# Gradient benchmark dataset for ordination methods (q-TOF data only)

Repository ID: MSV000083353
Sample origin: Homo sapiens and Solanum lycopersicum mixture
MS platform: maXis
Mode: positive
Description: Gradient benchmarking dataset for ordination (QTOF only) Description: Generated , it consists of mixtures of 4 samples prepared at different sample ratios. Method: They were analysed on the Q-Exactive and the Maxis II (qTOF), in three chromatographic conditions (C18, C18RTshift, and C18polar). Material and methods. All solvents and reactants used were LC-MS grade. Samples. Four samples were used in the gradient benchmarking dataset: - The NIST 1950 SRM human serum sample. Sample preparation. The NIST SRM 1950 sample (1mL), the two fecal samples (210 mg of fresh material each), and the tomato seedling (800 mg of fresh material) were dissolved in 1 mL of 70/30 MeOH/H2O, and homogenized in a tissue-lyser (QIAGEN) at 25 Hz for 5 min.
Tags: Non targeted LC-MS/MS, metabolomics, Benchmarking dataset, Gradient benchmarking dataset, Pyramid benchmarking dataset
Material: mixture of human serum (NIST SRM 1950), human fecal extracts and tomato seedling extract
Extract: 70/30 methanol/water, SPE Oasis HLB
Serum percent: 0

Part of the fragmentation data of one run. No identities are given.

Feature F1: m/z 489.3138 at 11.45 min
107.084	3
121.100	3
133.100	3
135.113	4
161.135	3
174.998	3
205.197	4
225.073	3
287.274	6
353.167	4
369.265	3
429.297	34
430.299	10
489.319	100

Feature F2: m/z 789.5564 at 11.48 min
184.073	8
185.076	1
313.273	1
323.152	1
357.279	1
358.278	1
397.271	5
398.274	1
415.279	7
416.280	2
787.516	1
789.563	100

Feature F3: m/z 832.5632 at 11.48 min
262.252	22
263.255	7
280.262	20
313.273	100
314.277	22
360.230	17
361.232	5
404.314	8
422.326	21
423.332	6
434.261	5
654.489	12
672.496	26
673.498	10

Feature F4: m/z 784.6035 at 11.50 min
184.073	61
195.141	4
261.183	5
275.202	3
339.267	9
357.279	100
358.281	36
713.550	4

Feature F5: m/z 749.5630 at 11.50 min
175.153	6
184.066	8
203.170	5
215.180	7
247.167	10
281.127	8
321.254	6
336.285	17
337.292	8
342.280	14
357.212	6
357.280	100
358.279	25
747.514	9

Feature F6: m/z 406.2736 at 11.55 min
99.026	9
107.085	4
126.036	100
127.041	7
133.100	6
149.138	4
167.035	5
174.988	9
179.106	7
181.025	6
189.010	7
271.062	5
361.177	6
406.276	48

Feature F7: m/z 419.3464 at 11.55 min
107.050	7
109.063	6
121.066	12
137.060	31
150.068	9
151.072	14
161.056	9
163.074	11
175.071	17
176.077	5
177.091	100
178.094	18
191.101	10
221.086	5

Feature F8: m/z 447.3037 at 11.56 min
107.083	9
137.097	7
149.100	6
164.082	7
165.090	100
166.091	12
167.066	6
177.089	8
189.089	7
189.128	8
191.110	9
203.106	9
204.109	8
205.122	15

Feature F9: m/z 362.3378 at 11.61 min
91.055	3
95.084	15
109.101	7
123.117	4
133.100	4
135.086	3
135.120	5
154.123	9
166.122	4
167.131	4
180.142	5
182.149	5
306.270	4
362.342	100

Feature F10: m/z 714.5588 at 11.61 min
135.116	11
158.084	25
161.130	13
199.145	8
201.167	16
215.181	19
229.166	9
243.209	8
339.267	24
357.277	13
358.284	9
414.299	100
415.303	27
435.272	13

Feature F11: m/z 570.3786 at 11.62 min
182.049	100
183.052	6
194.050	30
196.064	38
197.074	7
250.112	41
251.115	8
312.326	4
502.322	24
503.330	7
514.322	26
515.322	12
568.565	4
570.385	25

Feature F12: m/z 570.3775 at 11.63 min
182.049	100
183.052	7
184.049	6
194.050	29
196.063	26
250.113	43
251.112	8
252.111	4
502.278	3
502.321	17
503.320	7
514.324	21
515.325	7
570.382	22

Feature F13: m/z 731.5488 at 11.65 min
158.079	17
201.165	23
215.179	19
247.167	16
280.262	22
321.260	18
337.250	19
338.312	20
339.268	30
340.275	21
357.278	80
358.281	32
414.298	100
415.304	17

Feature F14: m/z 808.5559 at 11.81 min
184.074	100
238.256	27
256.264	15
313.276	79
314.278	25
336.234	12
380.314	8
395.288	7
398.328	11
414.302	6
630.490	8
648.499	23
649.495	9
650.505	6

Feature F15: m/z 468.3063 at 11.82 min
120.049	3
188.068	5
204.064	4
215.063	5
216.073	6
219.057	3
228.067	11
230.079	4
246.080	17
247.077	7
298.139	4
450.300	100
451.306	29
452.298	5

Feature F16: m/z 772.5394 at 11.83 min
142.083	6
184.075	13
313.275	29
314.284	4
336.286	3
357.269	3
362.255	4
362.304	100
363.307	25
364.315	4
380.318	4
460.281	4
772.543	10

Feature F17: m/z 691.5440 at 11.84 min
123.112	6
159.122	11
216.106	7
245.153	10
313.217	7
319.189	6
337.247	8
355.261	100
356.264	13
357.279	6
373.273	12
534.485	6
631.440	6
689.494	12

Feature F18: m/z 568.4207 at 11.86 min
105.069	47
119.085	70
133.099	75
145.101	100
157.099	78
159.115	56
169.101	42
171.116	51
173.131	36
175.148	42
183.116	52
185.133	54
197.132	58
209.130	50

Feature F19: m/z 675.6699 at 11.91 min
97.065	9
135.116	10
156.134	10
184.074	97
185.075	9
198.189	6
205.195	7
209.188	7
268.261	6
303.305	26
321.313	36
338.341	100
339.344	11
673.509	8

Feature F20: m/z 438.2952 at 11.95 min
109.099	9
142.066	7
172.074	9
186.054	35
198.056	42
199.054	7
200.071	74
204.064	12
209.086	7
216.063	32
420.287	100
421.293	28
422.301	8
438.297	50

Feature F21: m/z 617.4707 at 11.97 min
317.212	10
318.225	9
335.217	80
337.235	15
339.250	23
351.959	13
393.968	16
415.970	14
475.989	15
477.991	22
540.005	52
558.022	29
615.463	20
617.474	100

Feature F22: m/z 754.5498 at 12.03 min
98.077	2
123.040	3
133.100	2
137.061	3
184.076	13
239.094	3
304.259	3
342.278	10
345.304	2
436.218	3
454.299	11
737.561	8
752.548	4
754.560	100

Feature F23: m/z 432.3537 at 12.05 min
149.097	6
151.074	29
152.080	11
163.110	9
164.084	38
176.084	5
177.090	4
189.090	20
190.098	6
191.106	100
192.110	19
203.106	11
205.122	5
295.301	4

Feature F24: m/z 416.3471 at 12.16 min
94.060	11
136.112	10
138.054	30
151.075	54
177.090	9
191.105	17
194.117	100
205.121	8
207.100	7
314.284	14
315.290	7
360.292	7
370.348	22
416.350	76

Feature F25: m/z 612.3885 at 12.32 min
133.101	3
182.049	100
183.052	5
194.049	16
196.066	18
250.113	28
251.117	4
544.332	24
545.331	8
556.331	26
557.331	10
558.342	4
612.395	36

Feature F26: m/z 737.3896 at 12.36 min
286.027	22
288.023	5
318.051	8
319.060	4
320.052	6
342.278	100
343.283	23
344.282	4
346.086	10
348.080	3
705.367	22
706.373	21
707.362	11
708.356	4

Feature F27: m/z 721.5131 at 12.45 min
112.078	3
215.150	3
301.254	4
439.207	5
467.242	3
495.270	6
551.330	5
597.489	4
663.459	4
687.365	4
718.530	4
719.408	4
719.528	4
721.518	100

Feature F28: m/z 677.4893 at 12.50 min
97.099	5
121.102	7
142.119	6
156.140	10
173.100	6
184.065	12
262.254	6
308.306	5
309.294	6
361.235	5
494.500	5
643.365	5
675.530	7
677.492	100

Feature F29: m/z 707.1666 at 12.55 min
134.981	22
142.938	12
223.067	11
355.070	15
357.062	12
495.266	22
551.335	15
552.337	11
595.477	12
597.472	12
607.387	20
705.458	12
705.524	10
707.163	100

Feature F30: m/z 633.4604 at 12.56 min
87.100	36
109.099	42
134.105	35
135.114	37
149.133	38
159.115	42
184.076	35
227.181	34
261.221	41
279.221	35
631.485	100

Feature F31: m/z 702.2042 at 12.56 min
184.075	27
223.065	44
225.044	26
281.052	13
285.009	39
299.061	52
341.016	14
355.070	100
356.068	35
357.063	16
359.031	52
360.028	11
371.100	29
429.089	20

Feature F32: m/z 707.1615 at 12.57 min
223.066	4
225.056	3
285.009	5
286.013	3
287.009	3
299.060	6
301.058	6
355.072	5
356.074	7
357.070	8
359.032	3
360.029	3
361.027	6
707.168	100

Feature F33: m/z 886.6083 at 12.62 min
236.093	4
323.271	5
341.283	12
357.279	16
358.282	4
492.306	3
494.326	100
495.326	31
496.336	5
884.605	42
886.609	9

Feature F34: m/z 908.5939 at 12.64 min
123.041	4
251.172	4
261.161	5
264.267	10
265.269	4
305.977	6
415.278	8
516.312	15
908.597	100

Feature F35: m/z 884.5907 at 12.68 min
189.162	5
217.193	4
306.000	3
323.267	7
341.283	12
342.294	4
357.280	18
358.293	5
494.263	6
494.325	100
495.327	24
850.592	6
850.635	4

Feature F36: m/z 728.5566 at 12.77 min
109.101	9
119.084	9
189.163	10
259.241	13
264.265	36
272.258	15
276.269	100
277.272	13
368.315	16
530.498	12
548.504	7
549.507	8
685.434	35
686.434	15

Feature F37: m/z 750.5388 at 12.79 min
108.087	3
137.093	3
173.090	3
265.135	3
301.251	4
342.274	6
344.299	3
355.256	4
403.267	3
694.548	4
750.546	100

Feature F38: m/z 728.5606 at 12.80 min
259.240	11
260.247	7
272.255	19
273.260	7
276.268	100
277.270	17
294.278	8
368.319	11
369.317	5
530.491	12
531.491	7
548.504	7
685.435	11
686.439	8

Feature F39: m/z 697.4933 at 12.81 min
105.066	5
213.168	4
245.234	6
250.256	12
262.253	100
263.251	5
280.265	9
319.227	13
401.267	68
402.268	22
519.495	5
573.479	4
637.471	5
695.515	34

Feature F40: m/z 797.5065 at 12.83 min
137.056	10
184.080	17
262.248	10
336.280	7
362.303	7
364.325	7
433.233	17
476.270	8
519.289	42
538.517	10
539.511	7
629.480	16
795.574	9
797.514	100

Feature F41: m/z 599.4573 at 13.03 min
121.064	6
161.131	6
185.130	6
201.118	5
303.228	9
319.226	16
558.022	8
596.600	10
599.462	100

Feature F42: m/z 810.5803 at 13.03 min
147.122	5
184.073	53
211.141	6
215.180	13
217.188	5
321.255	20
330.173	6
339.266	30
340.269	10
342.172	5
382.199	8
492.311	100
493.317	25
494.323	10

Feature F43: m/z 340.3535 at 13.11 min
93.070	6
95.082	5
96.081	7
97.065	6
97.099	10
107.084	9
111.080	11
121.101	7
135.120	7
137.135	4
149.132	4
159.111	4
338.337	6
340.356	100

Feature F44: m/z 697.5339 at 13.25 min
201.163	7
215.177	9
239.175	7
321.231	6
321.259	11
323.257	18
339.264	14
397.274	7
401.263	19
414.299	22
415.244	6
415.308	15
694.550	6
697.537	100

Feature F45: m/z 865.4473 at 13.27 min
323.260	4
697.535	100
698.541	43
699.548	15

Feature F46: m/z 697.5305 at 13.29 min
215.178	2
239.186	2
321.237	2
323.255	19
339.270	2
397.271	6
398.272	2
401.271	7
414.308	3
415.245	8
415.298	2
416.250	2
695.481	4
697.537	100

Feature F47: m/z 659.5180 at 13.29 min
203.143	6
215.179	7
275.201	7
323.255	10
357.277	29
358.276	6
359.255	100
360.254	12
439.206	8
495.264	21
551.328	6
600.516	6
657.512	7
659.522	87

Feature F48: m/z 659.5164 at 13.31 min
175.146	5
275.199	6
323.265	9
357.275	15
358.282	7
359.254	100
360.258	19
439.201	11
495.265	14
551.325	11
599.486	8
656.523	5
657.499	6
659.522	82

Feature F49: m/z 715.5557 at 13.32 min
123.113	10
135.113	12
149.134	19
163.150	13
195.139	25
205.159	11
221.154	19
305.172	14
323.278	14
341.280	14
357.276	100
358.285	24
359.293	62
360.296	11

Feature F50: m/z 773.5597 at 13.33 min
125.075	3
177.111	4
184.073	8
203.178	7
321.276	3
357.281	5
415.242	3
415.279	14
771.567	3
773.568	100

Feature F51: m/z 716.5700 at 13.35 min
135.116	23
149.132	19
150.137	12
163.146	19
189.164	12
195.138	11
323.273	33
341.283	45
342.288	13
357.279	69
358.281	16
359.293	53
416.316	100
417.320	20

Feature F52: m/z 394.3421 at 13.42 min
122.105	32
134.094	100
153.063	38
157.103	39
207.117	31
211.145	39
217.127	33
322.253	81
323.264	40
361.148	31

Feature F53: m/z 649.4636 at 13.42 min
110.073	30
123.043	32
255.082	28
267.139	37
359.247	34
421.268	100
422.275	35
562.446	95
563.445	41
591.347	30
603.446	40
631.476	54
647.417	28
647.465	29

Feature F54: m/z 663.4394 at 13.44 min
121.101	4
162.902	4
181.077	6
383.138	9
439.201	44
440.201	8
495.265	100
496.212	5
496.268	29
497.276	13
551.328	51
552.330	24
607.391	25
608.394	7

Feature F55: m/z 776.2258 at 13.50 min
167.053	16
223.063	53
224.058	15
225.043	17
281.052	15
285.013	31
297.082	17
299.060	70
300.062	22
355.070	100
356.073	35
359.032	58
371.102	35
429.084	16

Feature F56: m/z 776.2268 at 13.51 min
223.064	34
225.044	13
281.052	15
285.009	30
297.080	13
299.062	71
300.061	12
355.069	100
356.070	36
357.067	14
359.029	48
360.029	14
371.101	32
429.088	16

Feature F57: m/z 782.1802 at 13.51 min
184.077	7
223.061	10
225.044	5
286.007	7
298.092	5
299.065	8
300.069	5
355.073	12
356.067	13
357.067	23
358.071	8
373.100	12
431.094	6
782.189	100

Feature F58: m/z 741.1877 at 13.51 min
149.044	22
167.056	43
221.085	14
225.044	29
239.094	32
281.051	21
282.052	13
299.062	100
300.062	25
341.017	14
344.976	20
355.070	26
359.028	51
415.036	25

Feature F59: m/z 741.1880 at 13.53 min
149.044	19
167.056	39
225.042	24
239.094	29
281.050	22
285.010	12
299.062	100
300.063	18
341.017	15
344.976	16
355.069	13
359.030	58
360.029	12
415.034	20

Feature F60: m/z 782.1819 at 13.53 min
223.063	5
225.061	4
286.012	7
287.008	7
299.066	6
300.062	7
301.058	10
355.070	13
356.070	12
357.069	21
358.069	8
361.025	9
373.096	5
782.189	100

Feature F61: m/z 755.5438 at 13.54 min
182.053	18
195.062	16
209.077	8
214.045	10
266.144	8
305.133	7
319.186	7
347.182	100
348.186	22
361.206	9
375.253	6
435.270	10
753.542	11
755.537	11

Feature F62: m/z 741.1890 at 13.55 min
149.043	31
167.056	42
225.045	20
239.096	42
281.052	25
285.010	22
299.061	100
300.065	24
301.057	18
341.017	22
344.974	23
355.070	19
359.028	65
415.034	21

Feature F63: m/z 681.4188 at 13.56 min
439.202	20
457.180	20
481.213	59
482.213	23
495.272	27
513.236	100
514.236	30
535.294	39
537.274	42
569.303	91
570.296	25
591.356	25
593.343	20
625.368	39

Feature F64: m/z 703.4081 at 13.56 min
228.147	13
401.270	10
483.226	8
497.288	13
631.309	10
645.369	34
646.365	17
671.384	100
672.385	41
673.411	13
689.384	8
690.387	8
700.518	10
703.409	77

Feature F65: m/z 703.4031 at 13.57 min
228.146	15
483.227	9
497.276	17
631.322	8
645.365	20
646.364	7
647.349	7
671.385	100
672.387	42
673.397	8
685.393	10
689.394	9
701.421	6
703.408	57

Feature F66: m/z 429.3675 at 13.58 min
135.080	9
135.114	7
137.094	7
149.094	11
163.111	29
165.092	100
166.095	15
173.130	9
175.118	7
177.092	28
191.105	27
204.116	10
205.124	28
219.139	19

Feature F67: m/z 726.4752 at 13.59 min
495.266	14
496.270	11
513.243	18
552.326	15
569.299	32
599.501	15
608.398	12
625.367	32
647.412	22
681.427	13
685.433	100
686.356	10
686.434	30
687.457	12

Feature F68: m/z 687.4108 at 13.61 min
147.116	6
149.128	4
169.026	10
263.233	4
313.271	4
317.166	4
573.485	12
574.497	4
575.494	15
576.495	7
669.408	4
685.356	9
685.430	100
687.419	100

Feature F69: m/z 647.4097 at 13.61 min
121.097	13
197.082	13
211.093	20
321.084	16
323.236	16
345.186	13
347.272	19
367.096	20
423.173	39
479.231	55
535.296	100
536.292	45
591.356	49
592.361	16

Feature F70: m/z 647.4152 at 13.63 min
179.063	2
367.116	2
368.111	2
423.170	13
424.158	2
479.235	19
480.233	5
535.297	21
536.301	7
537.302	2
591.359	9
592.354	5
645.501	2
647.423	100

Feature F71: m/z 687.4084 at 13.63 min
147.117	2
149.092	3
169.023	3
201.165	3
313.287	2
319.262	2
335.060	1
414.302	2
573.492	5
575.500	6
576.505	3
655.466	2
685.431	36
687.413	100

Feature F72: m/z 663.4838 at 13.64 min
383.132	9
421.266	12
439.202	41
495.266	83
496.270	29
497.254	11
551.327	44
552.332	18
558.445	9
576.457	12
591.361	13
607.386	16
647.428	9
663.491	100

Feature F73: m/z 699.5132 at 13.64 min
133.099	5
223.091	4
315.212	5
319.226	5
357.242	8
401.264	9
417.261	100
418.269	26
419.264	6
573.497	7
645.375	4
671.387	8
697.499	17
699.516	52

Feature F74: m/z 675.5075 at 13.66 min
113.053	5
124.044	4
157.105	6
239.084	4
247.161	5
278.157	4
295.286	4
321.242	4
357.279	8
375.252	100
376.258	19
615.531	5
673.539	6
675.513	71

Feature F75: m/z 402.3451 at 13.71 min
109.063	7
121.066	5
136.051	27
137.058	100
138.066	37
149.055	8
149.094	6
150.069	9
163.073	10
177.090	70
178.096	12
191.109	5
402.349	20

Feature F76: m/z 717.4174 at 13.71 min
402.287	14
481.244	10
497.280	25
498.285	7
655.383	7
669.406	100
670.409	57
671.411	15
687.417	13
688.426	7
702.400	100
703.406	45
704.404	10
717.426	23

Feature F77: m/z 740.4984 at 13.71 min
423.176	8
479.229	11
509.240	18
535.298	49
536.300	26
565.312	11
566.319	10
591.360	84
592.360	33
647.426	100
648.431	65
649.428	13
695.449	9
737.527	9

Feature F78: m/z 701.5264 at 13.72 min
228.152	4
323.258	12
324.255	4
401.267	100
402.273	28
417.259	19
483.241	3
575.499	6
641.507	21
642.513	5
671.375	6
698.514	3
699.510	11
701.531	67

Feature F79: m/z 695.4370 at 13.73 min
403.199	11
423.169	16
479.235	51
480.240	11
509.250	15
527.257	19
535.298	100
536.302	27
583.314	18
591.356	64
592.363	37
639.380	11
647.420	48
648.427	22

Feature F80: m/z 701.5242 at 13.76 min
323.254	6
401.266	100
402.269	22
403.272	3
699.521	4
701.533	71

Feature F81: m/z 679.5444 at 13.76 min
95.047	9
113.059	28
135.116	9
149.131	6
175.147	6
189.130	6
205.158	9
219.211	17
223.168	8
245.229	8
283.243	9
301.253	100
302.256	19
319.264	19

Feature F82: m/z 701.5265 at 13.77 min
323.256	5
401.266	100
402.270	26
403.275	4
599.501	3
701.532	78

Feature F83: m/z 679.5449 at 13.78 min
95.048	10
109.101	9
113.059	36
121.100	10
135.117	16
147.116	9
205.159	11
219.210	17
223.169	10
245.227	13
283.240	11
301.253	100
302.255	20
319.262	31

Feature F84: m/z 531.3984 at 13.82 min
109.103	5
147.078	6
149.092	8
164.083	22
165.091	100
166.096	9
189.134	4
205.123	7
226.251	5
238.255	4
265.071	4
265.107	33
430.382	32
431.379	13

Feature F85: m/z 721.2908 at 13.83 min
495.267	50
496.266	23
498.284	14
551.331	51
552.332	18
553.387	100
554.387	27
555.388	8
607.385	33
608.390	18
663.444	20
670.408	17
671.436	8
703.406	20

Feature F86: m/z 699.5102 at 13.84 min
125.020	4
321.238	49
322.239	7
401.212	4
401.266	100
402.269	24
403.269	3
597.486	5
598.485	3
697.505	4
699.517	81

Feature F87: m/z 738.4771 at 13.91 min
439.199	15
454.295	17
495.267	26
511.263	76
512.262	22
551.325	17
567.324	100
568.327	30
607.391	15
623.385	96
624.393	39
661.430	13
679.447	48
680.444	28

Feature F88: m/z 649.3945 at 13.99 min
175.110	24
307.108	24
331.106	29
363.172	51
387.170	94
388.175	34
481.218	18
495.264	22
537.276	100
538.280	40
593.339	66
594.347	23
647.426	19
649.393	27

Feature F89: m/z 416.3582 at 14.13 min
107.047	5
119.085	3
150.066	26
151.075	100
152.081	13
177.088	9
191.106	27
192.108	3
205.123	6
416.363	24

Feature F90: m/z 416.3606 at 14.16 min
123.078	3
150.067	19
151.075	100
152.079	14
164.083	4
177.090	6
191.106	27
192.108	5
205.123	3
416.364	16

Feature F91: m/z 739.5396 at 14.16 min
251.125	3
359.251	3
461.287	47
462.296	11
495.253	2
511.277	2
567.330	4
568.336	2
623.375	2
637.517	7
638.495	3
647.436	4
679.457	2
739.549	100
